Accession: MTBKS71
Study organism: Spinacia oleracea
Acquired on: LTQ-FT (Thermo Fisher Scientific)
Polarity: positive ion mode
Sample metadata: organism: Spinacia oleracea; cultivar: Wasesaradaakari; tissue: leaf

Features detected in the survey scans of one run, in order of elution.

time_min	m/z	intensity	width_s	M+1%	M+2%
30.26	349.578	1.1e4	9	-	-
30.26	921.415	1.0e4	26	-	-
30.26	311.222	9.9e3	9	-	-
30.28	691.064	1.9e4	29	-	-
30.28	552.858	1.7e4	28	-	-
30.28	425.275	1.2e4	15	-	-
30.28	610.213	1.1e4	213	-	-
30.31	614.308	9.3e3	11	-	-
30.35	547.145	1.2e4	7	-	-
30.38	614.271	1.7e4	9	-	-
30.38	552.845	1.4e4	6	-	-
30.38	309.998	1.2e4	9	-	-
30.38	1382.065	1.1e4	15	-	-
30.38	1105.672	1.1e4	25	-	-
30.38	425.269	9.4e3	7	-	-
30.38	394.890	8.5e3	9	-	-
30.41	1277.582	1.2e4	7	-	-
30.47	308.001	1.4e4	13	-	-
30.47	304.640	1.0e4	53	-	-
30.47	502.611	9.0e3	16	-	-
30.50	614.293	1.7e4	24	-	-
30.50	552.862	1.4e4	11	-	-
30.50	921.425	1.1e4	9	-	-
30.50	1105.703	1.0e4	11	-	-
30.50	425.281	1.0e4	20	-	-
30.50	460.720	9.9e3	15	-	-
30.53	350.117	3.0e4	15	-	-
30.53	552.866	1.4e4	29	-	-
30.59	521.093	1.3e4	36	-	-
30.59	405.207	1.0e4	464	-	-
30.62	309.998	1.5e4	21	-	-
30.62	691.027	8.7e3	9	-	-
30.65	236.184	2.3e4	25	-	-
30.65	691.044	1.9e4	7	-	-
30.65	614.263	1.7e4	12	-	-
30.65	789.761	1.4e4	12	-	-
30.65	1105.652	1.1e4	25	-	-
30.65	1382.046	1.1e4	25	-	-
30.65	425.264	1.1e4	13	-	-
30.65	502.582	1.0e4	7	-	-
30.68	552.839	1.6e4	9	-	-
30.68	921.382	1.1e4	20	-	-
30.68	394.889	1.1e4	11	-	-
30.68	460.701	1.0e4	9	-	-
30.71	541.282	1.8e4	25	52	-
30.74	507.273	9.4e3	42	-	-
30.77	382.030	8.6e3	189	-	-
30.80	551.353	1.4e4	40	-	-
30.80	614.252	1.3e4	13	-	-
30.80	552.828	1.0e4	15	-	-
30.86	691.047	1.7e4	24	-	-
30.86	394.890	1.1e4	13	-	-
30.89	699.157	2.4e4	9	38	-
30.89	541.282	2.1e4	11	-	-
30.92	381.036	1.2e4	81	-	-
30.99	614.281	1.8e4	11	-	-
30.99	551.854	1.1e4	97	-	-
30.99	304.640	1.0e4	33	-	-
31.02	236.184	2.6e4	24	-	-
31.02	691.072	1.9e4	31	-	-
31.02	789.793	1.4e4	13	-	-
31.02	502.605	1.0e4	17	-	-
31.02	394.902	9.9e3	18	-	-
31.02	368.577	8.8e3	24	-	-
31.04	921.417	1.2e4	39	-	-
31.04	552.867	9.8e3	9	-	-
31.08	541.282	2.1e4	31	-	-
31.08	309.998	1.5e4	35	-	-
31.08	236.183	1.5e4	18	-	-
31.11	614.283	1.7e4	52	-	-
31.11	812.419	1.4e4	57	-	-
31.14	614.273	1.8e4	18	-	-
31.14	552.849	1.6e4	27	-	-
31.14	789.776	1.6e4	26	-	-
31.14	308.001	1.6e4	46	-	-
31.14	425.270	1.2e4	29	-	-
31.14	394.894	1.2e4	42	-	-
31.14	368.568	8.5e3	18	-	-
31.17	359.736	9.0e3	77	-	-
31.17	425.274	8.6e3	53	-	-
31.20	691.057	2.1e4	24	-	-
31.20	1382.071	1.2e4	16	-	-
31.23	653.152	2.4e4	9	26	-
31.23	1002.553	1.3e4	24	-	-
31.26	614.255	2.4e4	11	-	-
31.26	1240.695	1.9e4	20	121	-
31.26	789.748	1.7e4	11	-	-
31.26	394.883	1.5e4	15	-	-
31.26	425.258	1.4e4	15	-	-
31.26	1002.956	1.4e4	9	-	-
31.26	460.697	1.3e4	13	-	-
31.29	827.632	2.2e4	15	120	-
31.29	614.293	1.9e4	9	-	-
31.29	827.464	1.7e4	18	143	-
31.29	552.864	1.6e4	9	-	-
31.29	812.403	1.3e4	7	-	-
31.29	394.904	1.3e4	11	-	-
31.29	1002.753	1.2e4	11	-	-
31.29	1105.701	1.2e4	11	-	-
31.29	460.721	1.1e4	11	-	-
31.29	470.358	8.8e3	60	-	-
31.32	1105.672	1.2e4	16	-	-
31.35	1240.946	2.9e4	16	78	-
31.41	394.887	1.4e4	33	-	-
31.44	425.262	1.3e4	28	-	-
31.44	1105.658	1.2e4	13	-	-
31.44	1382.058	1.2e4	75	-	-
31.44	661.288	9.4e3	6	-	-
31.47	691.033	1.3e4	19	-	-
31.47	368.562	1.0e4	31	-	-
31.47	304.640	1.0e4	121	-	-
31.50	309.998	1.4e4	24	-	-
31.53	614.269	2.1e4	35	-	-
31.53	691.051	2.0e4	35	-	-
31.53	552.842	1.8e4	35	-	-
31.53	502.587	1.4e4	53	-	-
31.53	425.267	1.3e4	30	-	-
31.53	921.392	1.3e4	31	-	-
31.56	308.001	1.2e4	15	-	-
31.56	460.708	1.1e4	31	-	-
31.59	614.292	1.1e4	7	-	-
31.59	394.902	9.9e3	39	-	-
31.59	691.078	9.3e3	11	-	-
31.63	541.282	1.6e4	17	-	-
31.69	236.184	2.5e4	17	-	-
31.78	308.001	1.7e4	15	-	-
31.78	747.289	1.0e4	9	-	-
31.81	614.284	1.8e4	15	-	-
31.81	691.068	1.8e4	17	-	-
31.81	552.857	1.4e4	26	-	-
31.84	812.401	2.9e4	9	-	-
31.84	309.998	1.5e4	30	-	-
31.84	394.892	9.7e3	11	-	-
31.84	649.344	9.6e3	9	-	-
31.87	828.424	2.1e4	9	45	-
31.87	541.282	2.0e4	9	-	-
31.90	691.080	2.0e4	7	-	-
31.90	552.867	1.7e4	9	-	-
31.90	425.285	9.7e3	17	-	-
31.90	1105.705	9.4e3	15	-	-
31.93	614.294	1.9e4	9	-	-
31.93	789.792	1.4e4	28	-	-
31.93	394.905	1.2e4	11	-	-
31.93	502.601	1.2e4	22	-	-
31.93	551.854	1.2e4	88	-	-
32.03	611.288	2.8e4	1047	17	-
32.03	691.047	2.1e4	19	-	-
32.06	460.706	1.1e4	10	-	-
32.09	614.229	8.6e3	14	-	-
32.12	614.259	2.0e4	12	-	-
32.12	394.888	1.3e4	22	-	-
32.12	425.261	1.2e4	12	-	-
32.12	460.699	1.2e4	16	-	-
32.12	921.376	1.1e4	8	-	-
32.12	368.563	9.0e3	37	-	-
32.12	713.173	8.6e3	10	-	-
32.16	691.036	2.0e4	20	-	-
32.16	789.752	1.6e4	18	-	-
32.16	552.834	1.5e4	27	-	-
32.16	502.576	1.3e4	16	-	-
32.16	1004.028	1.2e4	18	97	-
32.16	394.884	1.1e4	20	-	-
32.19	804.062	3.0e4	18	-	-
32.19	803.260	2.3e4	14	44	-
32.22	803.862	3.2e4	21	-	-
32.26	236.184	2.4e4	27	-	-
32.26	614.244	1.7e4	10	-	-
32.29	691.057	2.0e4	30	-	-
32.29	789.773	1.6e4	27	-	-
32.29	394.894	1.0e4	25	-	-
32.32	614.276	1.9e4	17	-	-
32.32	552.854	1.8e4	15	-	-
32.32	394.899	1.3e4	19	-	-
32.32	502.597	1.3e4	12	-	-
32.32	425.274	1.2e4	26	-	-
32.32	368.572	9.3e3	13	-	-
32.35	309.998	1.7e4	21	-	-
32.45	614.296	1.7e4	9	-	-
32.45	691.078	1.7e4	11	-	-
32.45	308.001	1.5e4	7	-	-
32.45	552.871	1.4e4	13	-	-
32.45	789.803	1.4e4	9	-	-
32.45	425.285	1.1e4	9	-	-
32.45	460.726	1.1e4	17	-	-
32.45	502.609	1.1e4	9	-	-
32.45	394.908	1.1e4	17	-	-
32.48	381.036	1.3e4	57	-	-
32.60	614.285	1.6e4	13	-	-
32.60	789.791	1.3e4	13	-	-
32.60	552.859	1.2e4	13	-	-
32.60	394.900	1.1e4	13	-	-
32.60	425.279	9.0e3	9	-	-
32.63	308.001	1.7e4	15	-	-
32.66	541.282	2.5e4	57	-	-
32.66	691.068	1.6e4	13	-	-
32.66	460.712	9.9e3	20	-	-
32.66	316.285	9.8e3	7	-	-
32.69	309.998	1.5e4	18	-	-
32.72	469.354	2.8e4	460	-	-
32.76	236.184	2.5e4	47	-	-
